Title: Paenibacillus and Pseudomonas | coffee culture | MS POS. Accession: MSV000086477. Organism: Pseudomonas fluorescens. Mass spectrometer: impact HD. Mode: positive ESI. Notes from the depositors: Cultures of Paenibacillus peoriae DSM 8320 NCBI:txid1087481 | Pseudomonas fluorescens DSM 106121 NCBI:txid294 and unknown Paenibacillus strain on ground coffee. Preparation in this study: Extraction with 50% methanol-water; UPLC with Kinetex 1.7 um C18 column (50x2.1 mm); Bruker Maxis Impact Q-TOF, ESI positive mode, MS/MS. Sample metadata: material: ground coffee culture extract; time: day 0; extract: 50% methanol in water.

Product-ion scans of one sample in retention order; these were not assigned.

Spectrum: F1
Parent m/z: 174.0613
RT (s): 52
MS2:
(80.985 : 8)
(91.009 : 2)
(92.004 : 3)
(93.012 : 3)
(94.020 : 4)
(96.000 : 2)
(103.012 : 2)
(107.031 : 16)
(115.014 : 2)
(117.017 : 2)
(120.041 : 2)
(125.009 : 9)
(130.028 : 8)
(131.036 : 12)
(132.043 : 9)
(133.016 : 2)
(134.023 : 2)
(144.046 : 43)
(145.050 : 6)
(146.025 : 1)
(146.061 : 9)
(148.042 : 6)
(174.061 : 100)
END

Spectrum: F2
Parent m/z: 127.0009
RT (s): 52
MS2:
(80.985 : 3)
(94.020 : 2)
(94.964 : 2)
(96.036 : 2)
(108.987 : 11)
(127.001 : 100)
END

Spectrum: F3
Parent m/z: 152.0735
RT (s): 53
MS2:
(80.001 : 9)
(80.985 : 18)
(93.011 : 18)
(93.984 : 13)
(94.020 : 8)
(96.000 : 100)
(97.004 : 8)
(107.018 : 9)
(108.001 : 9)
(109.011 : 24)
(110.019 : 38)
(111.024 : 7)
(120.040 : 8)
(122.021 : 15)
(123.028 : 12)
(124.000 : 8)
(124.037 : 27)
(126.016 : 13)
(134.023 : 26)
(134.059 : 8)
(135.031 : 11)
(136.003 : 41)
(136.039 : 8)
(136.064 : 20)
(137.047 : 9)
(139.027 : 17)
(150.058 : 62)
(152.073 : 25)
END

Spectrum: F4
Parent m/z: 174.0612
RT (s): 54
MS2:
(80.985 : 8)
(91.008 : 2)
(92.004 : 3)
(93.012 : 3)
(94.019 : 5)
(96.000 : 3)
(103.011 : 2)
(106.023 : 2)
(107.031 : 17)
(108.035 : 2)
(115.014 : 3)
(117.017 : 2)
(120.041 : 5)
(125.009 : 9)
(130.027 : 9)
(131.035 : 12)
(132.043 : 8)
(133.014 : 2)
(134.023 : 4)
(144.046 : 44)
(145.050 : 7)
(146.027 : 2)
(146.061 : 10)
(148.041 : 6)
(160.032 : 1)
(172.046 : 2)
(174.061 : 100)
END

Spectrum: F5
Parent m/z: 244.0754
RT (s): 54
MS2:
(80.001 : 3)
(84.033 : 4)
(108.003 : 97)
(109.008 : 8)
(122.021 : 23)
(123.005 : 100)
(124.008 : 7)
(126.017 : 9)
(134.024 : 8)
(141.997 : 7)
(244.076 : 91)
END

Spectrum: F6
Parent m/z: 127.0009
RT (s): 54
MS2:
(68.947 : 2)
(80.983 : 2)
(96.983 : 3)
(108.987 : 16)
(125.007 : 3)
(127.001 : 100)
END

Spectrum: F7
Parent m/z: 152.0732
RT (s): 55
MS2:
(80.002 : 12)
(80.985 : 31)
(92.005 : 8)
(93.012 : 23)
(93.984 : 15)
(96.000 : 100)
(106.023 : 20)
(107.017 : 9)
(107.029 : 11)
(108.002 : 16)
(108.038 : 12)
(109.009 : 29)
(110.018 : 43)
(111.024 : 9)
(120.040 : 9)
(122.021 : 23)
(123.028 : 14)
(124.037 : 24)
(126.015 : 15)
(132.007 : 9)
(134.023 : 29)
(135.030 : 16)
(135.054 : 12)
(136.004 : 29)
(137.046 : 21)
(139.026 : 26)
(150.058 : 89)
(152.072 : 25)
END

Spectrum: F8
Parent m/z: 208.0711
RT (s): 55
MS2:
(107.030 : 27)
(108.011 : 34)
(120.041 : 30)
(122.021 : 39)
(124.037 : 30)
(127.002 : 31)
(132.044 : 32)
(133.015 : 42)
(134.024 : 54)
(135.068 : 28)
(136.040 : 53)
(146.026 : 61)
(146.061 : 70)
(147.032 : 55)
(148.041 : 82)
(149.046 : 32)
(150.056 : 40)
(160.043 : 68)
(162.025 : 29)
(162.060 : 100)
(163.066 : 26)
(164.038 : 40)
(164.075 : 52)
(190.057 : 36)
(192.074 : 30)
(206.054 : 28)
(206.092 : 97)
(208.072 : 82)
END

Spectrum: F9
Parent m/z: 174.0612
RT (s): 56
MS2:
(80.985 : 8)
(91.008 : 2)
(92.004 : 3)
(93.012 : 3)
(94.020 : 4)
(96.000 : 5)
(106.022 : 2)
(107.031 : 17)
(115.014 : 2)
(117.020 : 2)
(118.024 : 2)
(120.041 : 9)
(125.008 : 8)
(130.027 : 9)
(131.035 : 13)
(132.043 : 8)
(134.024 : 7)
(144.046 : 46)
(145.050 : 7)
(146.025 : 2)
(146.062 : 7)
(148.043 : 5)
(158.027 : 2)
(158.052 : 1)
(160.032 : 1)
(172.045 : 2)
(174.061 : 100)
END

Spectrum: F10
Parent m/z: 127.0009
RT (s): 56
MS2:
(95.999 : 3)
(108.986 : 16)
(118.024 : 3)
(127.001 : 100)
END

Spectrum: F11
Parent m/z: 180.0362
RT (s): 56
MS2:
(88.992 : 55)
(91.008 : 31)
(107.031 : 58)
(108.002 : 26)
(108.038 : 32)
(111.997 : 23)
(116.994 : 49)
(117.017 : 23)
(118.023 : 21)
(120.042 : 65)
(121.048 : 33)
(122.021 : 47)
(123.028 : 33)
(132.044 : 35)
(133.015 : 22)
(134.023 : 58)
(135.008 : 82)
(136.039 : 55)
(138.031 : 28)
(144.993 : 38)
(146.025 : 22)
(147.034 : 25)
(148.041 : 31)
(150.057 : 40)
(162.058 : 25)
(163.006 : 63)
(178.056 : 69)
(178.094 : 100)
END

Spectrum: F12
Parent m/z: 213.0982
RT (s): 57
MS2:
(80.001 : 15)
(96.000 : 9)
(108.001 : 9)
(109.032 : 8)
(120.042 : 9)
(121.029 : 23)
(122.045 : 45)
(123.053 : 88)
(124.057 : 13)
(126.016 : 22)
(132.920 : 10)
(134.046 : 8)
(135.055 : 86)
(136.038 : 10)
(136.060 : 13)
(139.051 : 15)
(147.057 : 57)
(148.064 : 10)
(149.074 : 100)
(151.054 : 13)
(152.037 : 13)
(159.059 : 10)
(165.072 : 13)
(166.055 : 17)
(177.073 : 58)
(195.086 : 13)
(211.090 : 10)
(213.099 : 21)
END
